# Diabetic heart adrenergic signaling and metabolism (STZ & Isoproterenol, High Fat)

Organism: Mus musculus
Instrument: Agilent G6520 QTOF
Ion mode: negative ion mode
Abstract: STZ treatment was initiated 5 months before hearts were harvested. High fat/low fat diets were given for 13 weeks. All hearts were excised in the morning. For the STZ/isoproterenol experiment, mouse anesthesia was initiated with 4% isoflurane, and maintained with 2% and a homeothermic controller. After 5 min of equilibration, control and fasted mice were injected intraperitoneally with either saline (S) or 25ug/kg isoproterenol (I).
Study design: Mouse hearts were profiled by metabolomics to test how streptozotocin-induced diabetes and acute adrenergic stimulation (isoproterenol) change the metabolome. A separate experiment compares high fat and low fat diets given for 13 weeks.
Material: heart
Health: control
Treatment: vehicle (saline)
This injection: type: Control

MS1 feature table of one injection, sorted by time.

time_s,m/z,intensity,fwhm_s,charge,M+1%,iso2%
94,327.219,1.9e3,29,1,33,-
94,650.550,1.6e3,16,-,-,-
94,519.093,1.1e3,10,-,-,-
94,600.214,1.0e3,9,-,-,-
94,699.504,1.0e3,11,-,-,-
95,725.507,1.0e3,32,-,-,-
96,176.038,1.5e3,28,-,-,-
96,671.564,8.7e2,16,-,-,-
96,672.536,8.0e2,5,-,-,-
97,874.493,1.4e3,9,1,61,-
97,195.801,1.3e3,3,-,-,-
97,421.130,1.2e3,6,-,-,-
98,813.499,1.1e3,16,1,35,-
99,388.118,1.6e3,9,-,-,-
99,402.125,1.1e3,9,-,-,-
99,215.024,1.0e3,10,-,-,-
99,208.925,9.6e2,13,-,-,-
99,291.088,8.8e2,8,-,-,-
100,345.077,4.2e3,9,1,26,49
100,325.010,3.2e3,10,-,-,-
100,274.041,3.2e3,8,1,17,44
100,339.021,1.4e3,9,-,-,-
100,327.008,1.3e3,7,-,-,-
100,389.110,1.1e3,9,-,-,-
100,208.061,8.8e2,55,-,-,-
100,317.083,8.4e2,10,-,-,-
100,288.057,8.3e2,8,-,-,-
100,432.244,8.2e2,7,-,-,-
101,247.031,4.5e3,9,-,-,-
101,116.959,1.6e3,26,-,-,-
101,286.898,1.4e3,10,-,-,-
101,331.089,1.2e3,7,-,-,-
101,470.238,1.1e3,6,-,-,-
101,329.081,1.1e3,10,-,-,-
101,176.974,8.7e2,13,-,-,-
102,232.914,2.9e3,11,-,-,-
102,249.027,2.3e3,8,-,-,-
102,246.889,8.2e2,10,-,-,-
103,138.934,1.1e3,14,-,-,-
103,233.036,1.1e3,5,-,-,-
103,160.833,1.0e3,17,-,-,-
103,246.886,8.9e2,16,-,-,-
104,136.929,1.1e3,15,-,-,-
104,136.883,9.9e2,17,-,-,-
105,141.009,3.4e3,15,-,-,-
105,357.094,1.2e3,9,-,-,-
106,355.098,2.6e3,15,-,-,-
106,188.930,2.3e3,13,-,-,-
106,197.798,1.8e3,19,-,-,-
106,623.305,1.4e3,21,1,53,-
106,180.919,1.1e3,13,-,-,-
106,162.831,9.3e2,12,-,-,-
106,164.971,8.9e2,9,-,-,-
108,521.255,1.4e3,12,-,-,-
108,199.795,1.1e3,9,-,-,-
108,592.334,9.2e2,4,-,-,-
108,449.265,8.9e2,13,-,-,-
109,621.300,2.6e3,21,-,-,-
109,469.218,1.9e3,8,-,-,-
109,467.205,1.8e3,9,-,-,-
109,195.802,1.5e3,13,-,-,-
109,441.128,1.3e3,10,-,-,-
109,455.199,1.2e3,13,-,-,-
109,872.518,1.2e3,10,1,52,-
110,517.208,2.2e3,10,-,-,-
110,523.266,1.2e3,16,-,-,-
110,568.309,8.2e2,6,-,-,-
111,600.493,2.7e3,14,1,58,72
111,701.476,1.6e3,8,-,-,-
111,549.284,1.3e3,18,-,-,-
111,607.328,8.3e2,6,-,-,-
111,592.324,8.2e2,9,-,-,-
112,459.230,2.7e3,12,1,48,-
112,431.202,2.4e3,18,-,-,-
112,606.307,1.9e3,21,-,-,-
112,630.509,1.9e3,10,-,-,-
112,493.203,1.8e3,19,-,-,-
112,506.305,1.7e3,16,-,-,-
112,468.227,1.4e3,4,-,-,-
112,529.259,1.3e3,5,-,-,-
112,547.286,1.2e3,21,-,-,-
112,565.199,1.2e3,9,-,-,-
113,581.940,3.0e3,18,-,-,-
113,507.238,2.9e3,15,-,-,-
113,430.966,2.2e3,12,-,-,-
113,411.244,1.6e3,9,-,-,-
113,631.317,1.4e3,14,-,-,-
113,509.240,1.4e3,8,-,-,-
113,622.305,1.4e3,14,-,-,-
113,559.303,1.2e3,19,-,-,-
113,563.287,1.1e3,9,-,-,-
113,520.303,1.0e3,11,-,-,-
113,588.248,9.2e2,14,-,-,-
113,976.540,8.5e2,6,-,-,-
113,560.305,8.0e2,17,-,-,-
113,442.125,8.0e2,7,-,-,-
114,599.300,3.7e3,20,1,49,38
114,513.211,3.6e3,17,1,37,-
114,457.221,3.3e3,17,1,37,-
114,440.247,2.8e3,24,-,-,-
